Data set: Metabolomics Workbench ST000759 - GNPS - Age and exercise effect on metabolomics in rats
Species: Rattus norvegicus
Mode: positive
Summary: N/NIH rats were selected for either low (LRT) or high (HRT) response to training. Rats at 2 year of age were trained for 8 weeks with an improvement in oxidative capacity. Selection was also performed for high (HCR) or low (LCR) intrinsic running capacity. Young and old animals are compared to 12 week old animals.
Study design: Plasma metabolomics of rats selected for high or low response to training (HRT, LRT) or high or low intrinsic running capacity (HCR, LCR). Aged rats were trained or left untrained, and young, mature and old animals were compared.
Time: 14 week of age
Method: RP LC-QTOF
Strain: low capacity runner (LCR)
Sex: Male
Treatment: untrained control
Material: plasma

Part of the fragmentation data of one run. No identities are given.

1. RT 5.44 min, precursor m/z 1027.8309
- over 70%: 715.518 1027.831
- 10 to 30%: 1010.808
- up to 10%: 175.132 233.175 291.214 349.259 407.297

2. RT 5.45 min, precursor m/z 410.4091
- over 70%: 393.289
- 30 to 70%: 59.063 149.022 150.026 240.144 410.403
- 10 to 30%: 88.114 132.139 151.030 168.037 317.192 319.184 380.268 393.354

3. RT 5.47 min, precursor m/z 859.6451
- over 70%: 413.266
- 30 to 70%: 859.633
- 10 to 30%: 469.332 469.361

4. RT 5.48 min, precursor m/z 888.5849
- over 70%: 888.580
- 10 to 30%: 803.542
- up to 10%: 441.296 611.550 613.518 620.491 744.465 803.515 805.566 828.488 828.539 830.570 844.533 871.549

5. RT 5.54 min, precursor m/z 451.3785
- over 70%: 451.375
- 10 to 30%: 165.092 352.358 391.325 409.337
- up to 10%: 59.063 151.075 177.089 191.106 265.181 279.194 293.207 307.230 321.247

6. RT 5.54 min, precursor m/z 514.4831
- over 70%: 514.481
- 30 to 70%: 88.113
- 10 to 30%: 413.269
- up to 10%: 100.110 119.084 133.082 301.138 329.209 415.191 415.214 453.366 454.366 497.381 497.422

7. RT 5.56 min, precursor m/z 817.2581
- over 70%: 730.538
- 30 to 70%: 219.174
- 10 to 30%: 179.106 184.073 800.517 817.263
- up to 10%: 220.178 470.212 470.227 536.349 632.331 688.391 744.453 800.545

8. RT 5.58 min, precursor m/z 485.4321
- over 70%: 485.426
- 30 to 70%: 59.063
- 10 to 30%: 467.278
- up to 10%: 88.111 164.981 186.157 425.047 467.352

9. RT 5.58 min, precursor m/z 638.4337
- over 70%: 621.311 638.430
- 10 to 30%: 88.113 509.184 565.248
- up to 10%: 223.052 271.209 279.113 335.178 453.124

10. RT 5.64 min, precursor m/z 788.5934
- over 70%: 730.536 788.590
- 10 to 30%: 184.072

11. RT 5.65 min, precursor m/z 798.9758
- over 70%: 391.283
- 10 to 30%: 149.022 279.164
- up to 10%: 167.032 184.071 261.150 392.285 739.466 798.976

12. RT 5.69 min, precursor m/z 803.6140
- over 70%: 219.174 220.178
- 30 to 70%: 221.181 786.533
- up to 10%: 203.143 204.146 413.266 620.473 730.469 744.466 800.996

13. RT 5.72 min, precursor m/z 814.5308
- over 70%: 756.555
- 10 to 30%: 184.073
- up to 10%: 631.470 755.463

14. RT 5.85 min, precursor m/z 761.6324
- over 70%: 703.576
- 10 to 30%: 184.073

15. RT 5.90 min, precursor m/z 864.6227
- over 70%: 806.570
- 30 to 70%: 864.614
- 10 to 30%: 184.073

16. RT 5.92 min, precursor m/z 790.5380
- over 70%: 790.547
- 10 to 30%: 607.469 731.463
- up to 10%: 184.073 369.352 404.389 585.490 649.517 732.557 780.553 781.555 782.568 783.563

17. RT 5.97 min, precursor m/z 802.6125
- over 70%: 744.556
- 30 to 70%: 619.471 743.464
- 10 to 30%: 184.073 219.174
- up to 10%: 220.178 597.489 785.526

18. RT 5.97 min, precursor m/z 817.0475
- over 70%: 804.548 805.556 817.050
- 10 to 30%: 621.485 633.483 645.485 646.486 745.481 746.481 757.479 769.478 770.485
- up to 10%: 146.983 622.493

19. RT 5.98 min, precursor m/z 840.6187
- over 70%: 782.571
- 10 to 30%: 184.073
- up to 10%: 657.487 781.480

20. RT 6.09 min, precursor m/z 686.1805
- over 70%: 686.183
- 30 to 70%: 355.069 371.102
- 10 to 30%: 223.065 266.997 281.049 429.082
- up to 10%: 184.071 207.035 297.081 341.020 373.082 431.091 669.163

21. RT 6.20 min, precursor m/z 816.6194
- over 70%: 758.570
- 30 to 70%: 816.608
- 10 to 30%: 184.073
- up to 10%: 782.568 783.571

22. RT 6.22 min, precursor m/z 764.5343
- over 70%: 764.534
- 30 to 70%: 579.534 623.503
- up to 10%: 184.074

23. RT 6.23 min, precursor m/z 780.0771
- over 70%: 758.569 759.573
- 30 to 70%: 184.073 760.575
- 10 to 30%: 721.477
- up to 10%: 185.076 575.504 597.484

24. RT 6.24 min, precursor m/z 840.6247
- over 70%: 782.568
- 10 to 30%: 184.072 840.613

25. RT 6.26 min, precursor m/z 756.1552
- over 70%: 184.074
- 10 to 30%: 579.530
- up to 10%: 125.000 125.012 582.548

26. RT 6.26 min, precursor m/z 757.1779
- over 70%: 184.074
- 10 to 30%: 575.504
- up to 10%: 124.999 184.097 185.073 502.304 576.495

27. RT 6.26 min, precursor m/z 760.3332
- over 70%: 184.073
- 30 to 70%: 185.076
- 10 to 30%: 186.077
- up to 10%: 124.999 758.149

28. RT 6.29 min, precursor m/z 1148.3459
- over 70%: 758.568 780.549
- 30 to 70%: 1148.340
- up to 10%: 184.071 597.489 721.477 759.577 781.560

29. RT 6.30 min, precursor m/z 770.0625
- over 70%: 758.570 759.569
- 30 to 70%: 184.073 580.540
- 10 to 30%: 597.485 598.489 721.478 722.478 770.060
- up to 10%: 502.327 575.508 579.533 581.543 752.553

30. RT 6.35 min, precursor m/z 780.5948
- over 70%: 597.486 721.479
- 30 to 70%: 184.073 758.570 759.575
- 10 to 30%: 575.505
- up to 10%: 146.981 581.543

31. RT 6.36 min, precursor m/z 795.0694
- over 70%: 184.074 758.567 759.575 780.556 781.552 785.590 795.061
- 30 to 70%: 579.536 782.567 783.574 784.585 786.591 787.596
- 10 to 30%: 788.589

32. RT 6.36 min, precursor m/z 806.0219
- over 70%: 184.073 785.588
- 30 to 70%: 784.587 786.595
- 10 to 30%: 622.488 623.499 747.492
- up to 10%: 185.078 746.480 758.571 759.565 780.541 780.563 781.543

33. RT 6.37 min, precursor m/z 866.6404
- over 70%: 808.586
- 10 to 30%: 184.073 866.637

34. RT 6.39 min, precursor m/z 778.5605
- over 70%: 579.537 778.560
- 10 to 30%: 184.073 637.526
- up to 10%: 720.565 760.575

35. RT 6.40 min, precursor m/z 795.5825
- over 70%: 579.535 795.576
- 30 to 70%: 784.584
- 10 to 30%: 184.073 778.560
- up to 10%: 601.522 623.504 626.526 654.555 747.496 781.553 782.568 785.584 786.591

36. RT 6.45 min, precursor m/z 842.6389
- over 70%: 784.586
- 10 to 30%: 184.073 842.631
- up to 10%: 659.501 783.496

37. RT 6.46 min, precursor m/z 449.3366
- over 70%: 59.063 449.342
- up to 10%: 350.347 431.435 432.388

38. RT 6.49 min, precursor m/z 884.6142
- over 70%: 884.613
- 10 to 30%: 184.072 797.590
- up to 10%: 627.288 783.565 784.580 785.593 796.581 811.605 824.549 826.602 830.589 840.539 881.740

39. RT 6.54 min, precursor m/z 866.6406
- over 70%: 808.586
- 30 to 70%: 866.636
- 10 to 30%: 184.072

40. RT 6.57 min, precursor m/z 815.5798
- over 70%: 815.575
- 10 to 30%: 756.502
- up to 10%: 184.073 185.075 526.332 610.527 632.508 757.621 795.556 796.591 797.592 798.571 810.598 811.606

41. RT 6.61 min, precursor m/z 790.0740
- over 70%: 790.064
- 30 to 70%: 184.073 772.582 784.584
- 10 to 30%: 355.072 371.096 429.089 503.111 731.501 760.594 773.596 782.566 783.571 785.585

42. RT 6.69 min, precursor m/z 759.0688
- over 70%: 184.073
- up to 10%: 125.000 185.076 734.567 735.574 756.552 757.548

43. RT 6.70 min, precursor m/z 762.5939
- over 70%: 762.591
- 10 to 30%: 184.073 185.076
- up to 10%: 86.098 125.000 186.078 760.159

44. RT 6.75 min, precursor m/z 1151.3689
- over 70%: 760.584 782.569
- 30 to 70%: 1151.369
- 10 to 30%: 761.597
- up to 10%: 184.072 371.095 599.502 723.476 774.627 781.547 783.544 783.570 798.508 810.606

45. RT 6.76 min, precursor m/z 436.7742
- over 70%: 367.195
- 30 to 70%: 436.776
- up to 10%: 163.013 191.040 323.228

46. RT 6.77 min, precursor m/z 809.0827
- over 70%: 184.072
- 30 to 70%: 760.579 761.585 782.568 783.576
- 10 to 30%: 625.517 749.508 809.083
- up to 10%: 603.534 673.517 723.492 786.597 788.617 797.518

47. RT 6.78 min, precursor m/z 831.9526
- over 70%: 810.601 811.605
- 30 to 70%: 184.073 812.609
- up to 10%: 185.076 649.521 773.511 786.599

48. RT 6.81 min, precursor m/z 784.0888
- over 70%: 184.073
- up to 10%: 86.099 185.074 724.497 781.113

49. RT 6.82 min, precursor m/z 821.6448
- over 70%: 810.601
- 30 to 70%: 184.073
- 10 to 30%: 649.516 773.508
- up to 10%: 185.076 526.329 811.608 812.611 813.612 814.616

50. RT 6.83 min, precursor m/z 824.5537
- over 70%: 184.074 824.543
- 30 to 70%: 765.486
- 10 to 30%: 198.087
- up to 10%: 162.957 822.002

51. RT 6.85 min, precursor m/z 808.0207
- over 70%: 787.603
- 30 to 70%: 184.073 786.601 788.607
- up to 10%: 185.076

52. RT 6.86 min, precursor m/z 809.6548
- over 70%: 184.073
- 30 to 70%: 626.519 750.512 786.600
- 10 to 30%: 625.516 749.508
- up to 10%: 146.981 603.536 604.536 649.518 773.508 787.597

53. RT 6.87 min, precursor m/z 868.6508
- over 70%: 810.601
- 10 to 30%: 184.073 868.655

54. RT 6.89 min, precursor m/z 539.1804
- over 70%: 282.053 283.050 284.049 506.104 522.137
- 30 to 70%: 281.051 418.035
- 10 to 30%: 147.065 148.067 328.963 329.964 343.013 344.018 417.033

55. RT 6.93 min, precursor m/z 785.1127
- over 70%: 184.072
- 10 to 30%: 760.582 761.592 782.570 783.568
- up to 10%: 125.004 185.076 186.079 603.533 625.508 626.528 782.084

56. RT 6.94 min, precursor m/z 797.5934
- over 70%: 786.600
- 30 to 70%: 184.073
- 10 to 30%: 625.518 749.510
- up to 10%: 185.076 502.332 603.531 628.538 787.600

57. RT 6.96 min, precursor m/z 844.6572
- over 70%: 786.601
- 10 to 30%: 184.073 844.654

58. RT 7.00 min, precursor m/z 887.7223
- over 70%: 786.600
- 10 to 30%: 184.073
- up to 10%: 787.608 788.613 808.588

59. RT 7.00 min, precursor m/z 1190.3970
- over 70%: 786.599 808.581 1190.382
- up to 10%: 184.072 625.513 749.502 774.602 782.568 787.609 809.589 810.610 811.602 832.575 836.609

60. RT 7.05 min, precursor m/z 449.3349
- over 70%: 59.063
- up to 10%: 350.325 350.342
